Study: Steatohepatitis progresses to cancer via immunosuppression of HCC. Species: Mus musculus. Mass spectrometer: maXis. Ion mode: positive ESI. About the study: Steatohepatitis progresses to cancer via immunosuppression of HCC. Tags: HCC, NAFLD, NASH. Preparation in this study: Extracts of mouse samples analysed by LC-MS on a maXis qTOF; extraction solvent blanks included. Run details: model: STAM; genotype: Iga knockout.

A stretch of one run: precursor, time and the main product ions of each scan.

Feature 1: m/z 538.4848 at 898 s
521.4199 [10]
519.0101 [17]
516.4953 [11]
512.7234 [12]
507.9970 [28]
507.4953 [100]
498.9958 [29]
498.6026 [10]
498.4938 [59]
494.4962 [9]
493.1135 [14]
493.0804 [11]
489.9932 [9]
489.7621 [17]
489.5001 [16]
483.1547 [9]
482.7678 [12]
475.0992 [28]
473.1456 [9]
467.2498 [9]
459.0792 [11]
458.1483 [11]
442.7243 [10]
438.2318 [10]
428.8671 [9]
365.2128 [9]
337.0158 [10]
333.1519 [9]
310.8886 [13]
282.8852 [9]
276.9119 [9]
266.9477 [11]
248.9977 [9]
185.9071 [11]
183.9305 [9]
101.9454 [9]

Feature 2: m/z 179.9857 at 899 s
178.1158 [7]
177.9798 [7]
177.9522 [5]
165.9629 [6]
159.9688 [81]
158.9723 [8]
157.9723 [12]
154.9608 [6]
151.9696 [6]
141.9576 [59]
139.9641 [26]
137.9644 [12]
136.9524 [8]
134.9608 [7]
132.0085 [6]
131.9755 [53]
130.9714 [6]
130.0632 [6]
129.9789 [7]
122.0884 [8]
121.9859 [5]
120.9589 [5]
118.9411 [10]
116.9718 [8]
115.9786 [11]
113.9637 [75]
111.9711 [8]
102.9493 [8]
97.9700 [100]
97.1069 [8]
96.9778 [7]
95.9770 [5]
91.0570 [17]
90.9469 [9]
82.9986 [6]
77.9432 [6]

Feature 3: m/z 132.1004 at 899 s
132.1011 [13]
128.9649 [5]
126.9674 [4]
122.0178 [6]
119.0306 [11]
119.0030 [5]
116.9730 [7]
115.9663 [12]
114.9681 [14]
113.9634 [32]
112.0246 [7]
108.9608 [14]
108.9132 [7]
107.9522 [6]
101.9480 [12]
100.9438 [18]
99.0223 [9]
99.0024 [17]
98.9768 [8]
98.1328 [3]
97.0127 [20]
96.9903 [6]
96.0113 [16]
92.9699 [6]
92.9490 [12]
90.9502 [63]
90.9057 [11]
88.9563 [7]
87.1017 [7]
87.0062 [8]
86.9808 [9]
86.0978 [100]
84.0453 [7]
78.9981 [12]
75.0136 [10]

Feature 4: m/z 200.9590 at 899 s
195.9685 [25]
187.1532 [14]
187.1209 [9]
182.9458 [9]
178.9767 [18]
177.9823 [22]
177.9541 [27]
176.9722 [88]
175.9821 [10]
160.9685 [7]
159.9692 [30]
158.9623 [100]
157.9774 [10]
156.9836 [16]
153.9537 [24]
152.8375 [8]
146.9605 [42]
137.9600 [14]
136.9531 [33]
135.9472 [18]
133.9898 [18]
133.9567 [8]
128.9903 [8]
128.9512 [70]
124.9601 [10]
118.9426 [20]
117.9367 [28]
117.0806 [8]
115.9785 [21]
114.9721 [78]
113.9630 [10]
106.9863 [9]
97.9451 [7]
90.9493 [21]
89.9405 [7]
74.9352 [7]

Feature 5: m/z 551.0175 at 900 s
536.9932 [21]
528.9882 [7]
527.9926 [26]
527.4920 [43]
526.9920 [100]
526.4728 [8]
525.9973 [11]
520.5240 [5]
518.9916 [6]
518.5112 [7]
496.9787 [7]
481.0074 [6]
470.9837 [7]
453.9478 [7]
431.4923 [6]
393.8636 [9]
360.9346 [5]
342.9198 [8]
340.8444 [10]
339.9422 [7]
321.9359 [10]
320.9171 [11]
292.9048 [9]
250.9191 [5]
247.9361 [21]
245.9332 [9]
236.9507 [8]
184.9500 [7]
175.9862 [6]
151.9768 [5]
133.9703 [28]
115.9617 [23]
113.9668 [8]
95.0094 [7]
92.9458 [7]
74.9352 [8]
